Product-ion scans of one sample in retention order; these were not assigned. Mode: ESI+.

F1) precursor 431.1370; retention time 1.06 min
49.9977[10]|112.0512[12]|119.0354[14]|136.0609[10]|137.0457[100]|139.1060[10]|166.0269[9]|195.1053[12]|257.1674[8]|278.9689[12]|296.8807[7]|303.1540[8]|311.0650[7]|313.1651[10]|323.9038[7]|333.1597[10]|415.0944[9]|428.2459[10]

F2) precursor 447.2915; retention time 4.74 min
98.9869[13]|105.0355[12]|130.9985[12]|191.0479[13]|207.9090[14]|208.9651[11]|211.9006[12]|251.1275[11]|254.9790[11]|262.1290[11]|273.1298[13]|315.1734[12]|322.8564[13]|335.0891[11]|344.8308[17]|385.1584[12]|425.1089[13]|447.2917[100]

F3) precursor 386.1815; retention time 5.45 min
110.9702[10]|112.9579[14]|122.1439[14]|153.0956[10]|164.9224[10]|175.8527[18]|191.9943[12]|217.1604[15]|219.0994[14]|224.9879[12]|233.1885[100]|243.1033[11]|244.9323[10]|263.0891[12]|266.9724[14]|309.1993[18]|319.2095[14]|353.2986[17]

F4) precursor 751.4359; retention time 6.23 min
135.1167[11]|163.0235[11]|187.1337[10]|192.0769[9]|197.0986[10]|202.2444[9]|294.9182[14]|339.1552[10]|359.2267[11]|363.2276[13]|383.1521[11]|437.1932[100]|438.1930[40]|457.6999[11]|499.1122[13]|565.0158[9]|655.0266[9]|688.0435[9]

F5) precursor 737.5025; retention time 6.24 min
111.0686[10]|173.1219[11]|213.1584[11]|232.9557[11]|243.8695[13]|258.8887[10]|272.1158[10]|311.2055[11]|315.0078[11]|387.2369[10]|391.9294[12]|437.1928[31]|552.5592[10]|555.1415[12]|585.0931[10]|645.3304[11]|704.9041[10]|737.5015[100]

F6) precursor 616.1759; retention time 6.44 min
208.0094[7]|219.2142[6]|291.1580[6]|311.1212[7]|359.0345[7]|415.2444[7]|494.0269[6]|506.5605[7]|555.1569[11]|556.1630[7]|557.1624[36]|557.2387[6]|558.1598[23]|583.9539[6]|591.9164[7]|606.7833[7]|614.1894[6]|616.1743[100]

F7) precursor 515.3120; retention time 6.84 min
104.1053[30]|120.0809[6]|146.9804[10]|184.0776[7]|229.1574[6]|271.1622[7]|309.2062[7]|313.2707[6]|368.6842[6]|408.9171[6]|458.7038[8]|459.2462[100]|460.2590[10]|473.1634[6]|478.2751[7]|479.3313[10]|496.8851[8]|497.2219[8]

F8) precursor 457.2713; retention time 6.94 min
154.9399[6]|176.9937[19]|195.0035[9]|228.9813[6]|246.9856[6]|284.2934[15]|337.2723[7]|338.2767[8]|346.9610[7]|364.9667[6]|382.9843[6]|399.2273[22]|417.2374[100]|418.2398[11]|420.2151[6]|433.2014[9]|438.2982[6]|451.2081[10]

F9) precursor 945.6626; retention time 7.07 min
104.1078[13]|104.1390[12]|133.9753[8]|206.9786[8]|382.0517[8]|404.2437[8]|427.8019[9]|480.3458[100]|480.4535[10]|480.4848[11]|481.3443[49]|482.3491[22]|502.3234[13]|503.3286[10]|504.3306[15]|509.2888[9]|509.3741[9]|633.3179[8]

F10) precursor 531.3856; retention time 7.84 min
104.1066[13]|141.9456[10]|143.0142[14]|144.0159[10]|146.9843[14]|164.9275[11]|171.0280[11]|211.1144[14]|299.1974[12]|341.1423[10]|345.2151[11]|377.3069[10]|381.1664[9]|411.2682[16]|424.1793[11]|528.7706[11]|529.4519[18]|531.3879[100]

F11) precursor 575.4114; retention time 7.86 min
111.0833[8]|148.0322[12]|149.0497[10]|180.8996[9]|200.9039[8]|214.0911[10]|258.1185[9]|272.3094[10]|297.2339[7]|303.1820[13]|313.2182[7]|369.8000[7]|374.1090[11]|448.0889[7]|451.1025[9]|463.8231[8]|495.2917[9]|575.4160[100]

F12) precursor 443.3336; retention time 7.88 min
156.9914[8]|198.8999[9]|279.2712[8]|300.2882[9]|329.2023[10]|337.2177[9]|345.2334[8]|355.2066[7]|365.2686[6]|385.1663[10]|385.2833[6]|397.0658[11]|397.8862[7]|406.8657[10]|407.1945[13]|413.9168[7]|423.2135[7]|443.3326[100]

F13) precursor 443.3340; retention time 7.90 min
95.0884[15]|134.0443[15]|149.0472[10]|159.0529[13]|161.1355[13]|176.1110[9]|183.1253[10]|193.1638[14]|220.7679[9]|229.1935[10]|233.1862[14]|301.1603[10]|315.0782[14]|315.2017[10]|348.1907[9]|360.0860[10]|441.3018[14]|443.3334[100]

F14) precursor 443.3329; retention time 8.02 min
95.0884[17]|111.0812[8]|118.0831[9]|140.9952[9]|148.9357[6]|149.1371[9]|184.9511[9]|213.1643[7]|254.8618[8]|256.2568[7]|261.7175[9]|271.2018[7]|335.0894[7]|373.1945[9]|414.2852[10]|423.1198[10]|441.3440[8]|443.3362[100]

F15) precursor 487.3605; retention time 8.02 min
95.0148[12]|120.0832[12]|149.0230[14]|155.0177[13]|262.0198[16]|271.1559[12]|309.1715[8]|319.1848[10]|331.1530[10]|333.2144[11]|337.2041[10]|338.2188[9]|399.2516[11]|417.7314[9]|418.2639[9]|429.3000[17]|472.4031[12]|487.3579[100]

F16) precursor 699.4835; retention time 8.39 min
369.2066[100]|370.2100[28]|371.2065[12]

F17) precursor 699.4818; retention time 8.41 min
184.0748[6]|200.1214[5]|309.1889[4]|368.1971[4]|369.2069[100]|370.2085[27]|371.1673[5]|371.2036[13]|372.2091[5]

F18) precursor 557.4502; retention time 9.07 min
109.1163[18]|111.0790[14]|124.0714[26]|184.0734[15]|185.8902[16]|275.1473[15]|292.2375[14]|301.2134[100]|302.2755[19]|303.2232[20]|304.0822[19]|319.2128[16]|379.0927[17]|392.4802[14]|475.2628[22]|502.3501[16]|514.3433[15]|555.3799[16]

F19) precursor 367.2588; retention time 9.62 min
86.0908[18]|121.0455[21]|129.8474[30]|139.0778[19]|147.0636[19]|151.1463[16]|175.1467[27]|183.1848[19]|206.9812[19]|291.3374[17]|303.2368[20]|306.2802[26]|311.1874[25]|324.3265[100]|324.3759[12]|326.8509[12]|328.8269[14]|340.3712[19]

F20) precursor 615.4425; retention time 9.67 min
120.9690[11]|123.1144[11]|125.0964[12]|133.0861[10]|177.1279[12]|195.8055[12]|257.2342[11]|301.1703[12]|325.8670[11]|353.7914[10]|424.3465[10]|503.9192[11]|507.9657[9]|514.2753[11]|562.7587[10]|612.4020[10]|612.8967[9]|615.4402[100]

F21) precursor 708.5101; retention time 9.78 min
108.0847[14]|118.0896[16]|125.9250[13]|184.0870[12]|197.0734[12]|263.2310[12]|481.8467[13]|495.2646[59]|551.3316[66]|551.5922[17]|552.3337[19]|553.3329[14]|607.3904[100]|608.3922[36]|609.3885[13]|663.4517[42]|664.4493[41]|665.4562[17]

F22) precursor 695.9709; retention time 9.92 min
87.0426[94]|117.0915[39]|197.1181[45]|200.1194[47]|203.0424[40]|203.1265[100]|208.9078[38]|229.1411[78]|284.8187[39]|342.1931[40]|417.2376[41]|417.2683[45]|529.0357[41]|607.3873[41]|663.4544[52]|685.1164[39]|694.4683[41]|695.9692[61]

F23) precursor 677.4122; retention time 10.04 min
80.9458[16]|99.0818[13]|214.1606[13]|312.9098[15]|352.2453[12]|439.2097[14]|480.1808[14]|495.2649[87]|495.3440[13]|551.3275[85]|552.3201[29]|607.3868[100]|608.3946[39]|608.4438[13]|663.4486[45]|664.4565[30]|675.4983[12]|677.4060[47]

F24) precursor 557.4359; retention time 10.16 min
147.1217[11]|148.9817[11]|180.8781[11]|184.8834[11]|203.1236[10]|214.0415[11]|224.0615[11]|224.8984[13]|318.1200[15]|345.2002[14]|356.2714[11]|404.1997[11]|419.1177[13]|462.5265[10]|484.0675[11]|511.2825[11]|554.3828[11]|557.4362[100]

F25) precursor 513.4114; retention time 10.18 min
133.0863[15]|136.9807[16]|177.1599[12]|190.8968[15]|205.1152[14]|211.0854[14]|211.1287[15]|255.1472[16]|274.2841[17]|294.3073[14]|304.1412[12]|311.2907[15]|318.7904[15]|322.1924[16]|336.7902[15]|438.1506[13]|455.3000[12]|513.4111[100]

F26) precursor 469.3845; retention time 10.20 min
88.0721[12]|93.0697[9]|95.0858[11]|117.0528[10]|119.0875[12]|224.1687[8]|237.0297[8]|243.8322[10]|244.0899[9]|329.9891[10]|360.1239[12]|365.2155[10]|387.1820[8]|388.1761[9]|402.7424[11]|425.2403[9]|467.4259[17]|469.3838[100]

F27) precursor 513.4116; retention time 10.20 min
80.9468[8]|82.9441[8]|123.0462[8]|137.0250[12]|159.1182[8]|163.9130[9]|180.8888[8]|256.2558[17]|263.2374[9]|283.2641[18]|315.1453[8]|321.7931[8]|336.8163[11]|348.9888[8]|382.3432[8]|471.3234[8]|489.8145[10]|513.4117[100]

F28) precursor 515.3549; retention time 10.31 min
171.1319[15]|181.0893[13]|183.1119[12]|190.9053[15]|191.0589[15]|211.1403[13]|242.8522[12]|280.2287[12]|284.8094[12]|289.0182[12]|315.1876[14]|318.7898[13]|426.7951[14]|441.3353[12]|454.0115[13]|455.2661[13]|493.8545[17]|515.3527[100]

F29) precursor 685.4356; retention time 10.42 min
106.9613[14]|132.9350[16]|175.1284[15]|188.9026[16]|203.1244[21]|223.0925[14]|242.9296[15]|273.1889[14]|283.2616[14]|292.2240[16]|293.1081[17]|375.0513[15]|418.8003[16]|423.1725[17]|520.2751[16]|683.4935[15]|683.6755[14]|685.4288[100]

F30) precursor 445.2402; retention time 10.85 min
149.0197[19]|184.8890[20]|191.0261[16]|199.0711[12]|216.9217[13]|245.0755[12]|247.0587[15]|278.8763[12]|287.1595[12]|341.1934[14]|361.7480[12]|387.1705[14]|399.2279[24]|401.1644[11]|402.3438[14]|443.3446[18]|443.3969[13]|445.2390[100]

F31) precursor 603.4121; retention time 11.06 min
150.0563[17]|203.1049[10]|214.9356[10]|243.9505[13]|305.0368[10]|323.1535[11]|363.1296[12]|371.1570[11]|422.9852[11]|433.2718[13]|471.3499[13]|499.9348[13]|545.3687[14]|560.9791[13]|600.5765[13]|601.3741[14]|601.5352[24]|603.4090[100]

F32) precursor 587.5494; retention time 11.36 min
113.0637[11]|157.1238[10]|184.8886[11]|202.9011[13]|216.9319[10]|285.8072[11]|301.0126[11]|311.3076[9]|320.1910[10]|385.1748[11]|417.2365[10]|417.3786[10]|444.2978[10]|452.0957[11]|463.4512[10]|573.9633[10]|585.5248[10]|587.5476[100]

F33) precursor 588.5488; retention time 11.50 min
181.9490[41]|187.1037[35]|239.9860[36]|250.8882[31]|250.9417[39]|254.9885[41]|258.1726[41]|264.0798[34]|268.8986[41]|276.9937[40]|300.9499[33]|301.9474[32]|315.2017[31]|377.2527[39]|412.8579[31]|521.0146[37]|586.5169[33]|588.5541[100]

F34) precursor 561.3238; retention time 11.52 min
107.9649[14]|140.0479[12]|167.8299[18]|200.0257[11]|221.0693[12]|233.0436[12]|265.0919[14]|275.1145[13]|326.2048[14]|366.7670[18]|389.3481[13]|485.8256[12]|502.0430[12]|516.3517[14]|559.3823[100]|559.4478[12]|559.5173[91]|561.3232[91]

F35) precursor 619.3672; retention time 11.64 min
135.0013[17]|216.9283[15]|223.8804[17]|226.9496[15]|233.1046[17]|255.1572[19]|292.9657[19]|302.2104[15]|319.0501[17]|319.2525[21]|338.2337[19]|376.1345[16]|377.2649[16]|415.9339[17]|471.2982[17]|617.5551[19]|617.6539[19]|619.3661[100]

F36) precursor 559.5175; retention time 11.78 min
135.0028[25]|146.9122[22]|158.9641[20]|180.9050[24]|206.8902[21]|226.9487[24]|294.1270[23]|295.0311[22]|313.1972[25]|339.1848[22]|371.1507[21]|441.3025[25]|452.1504[25]|461.7963[21]|515.3231[33]|536.8511[22]|557.4440[31]|559.5168[100]

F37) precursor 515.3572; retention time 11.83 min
76.0980[12]|135.0104[12]|158.9614[13]|163.0032[11]|174.0412[10]|189.0448[13]|227.0650[12]|228.2257[13]|259.1191[11]|264.2706[13]|320.8667[11]|321.1125[12]|408.7928[10]|469.3189[12]|470.3142[14]|477.2066[13]|513.4108[20]|515.3588[100]

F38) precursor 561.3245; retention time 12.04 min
90.9741[15]|129.9836[13]|135.1167[13]|208.8877[15]|223.0927[12]|231.0966[12]|319.0427[13]|349.2601[12]|367.1861[13]|445.2237[17]|482.9864[12]|491.0405[13]|515.3127[14]|516.3203[14]|537.4175[13]|559.3846[82]|559.5181[37]|561.3268[100]

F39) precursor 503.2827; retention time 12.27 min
80.9504[18]|86.0965[14]|198.1830[14]|217.0418[13]|265.1763[12]|272.1651[12]|275.0855[13]|277.0502[12]|302.1757[13]|341.2012[18]|357.1878[15]|370.1633[13]|457.2735[23]|458.2896[15]|501.3393[28]|501.3736[15]|501.4272[12]|503.2849[100]

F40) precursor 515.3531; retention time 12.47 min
123.0923[17]|132.9858[19]|133.0838[19]|149.1319[17]|158.0190[16]|176.0693[17]|181.9514[22]|226.9476[17]|246.1122[15]|254.9309[17]|257.2690[16]|284.9465[18]|291.8158[21]|316.1547[15]|345.2133[17]|382.8128[17]|411.2609[18]|515.3568[100]

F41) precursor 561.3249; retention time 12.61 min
150.9362[14]|158.9736[15]|184.8860[13]|187.1117[13]|226.9547[15]|250.9100[13]|283.1109[14]|299.1454[16]|310.3430[13]|327.1314[15]|357.1392[12]|391.2366[17]|515.3228[24]|542.4375[16]|559.3771[72]|559.5143[100]|559.6288[12]|561.3258[54]

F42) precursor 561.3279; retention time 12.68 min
90.9773[14]|96.9233[14]|139.9705[13]|184.9784[14]|218.9233[17]|226.9485[20]|235.1334[13]|260.8888[16]|311.0832[15]|386.1546[13]|386.9832[13]|401.0693[13]|445.0187[13]|502.8236[13]|515.3116[30]|559.3804[61]|559.5174[49]|561.3217[100]

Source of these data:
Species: Mus musculus
Instrument: maXis
Sample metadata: health: healthy; extract: ethanol-water (9:1); method: extraction ethanol-water (9:1); C18 positive ESI; genotype: specific pathogen free; sex: female
Project: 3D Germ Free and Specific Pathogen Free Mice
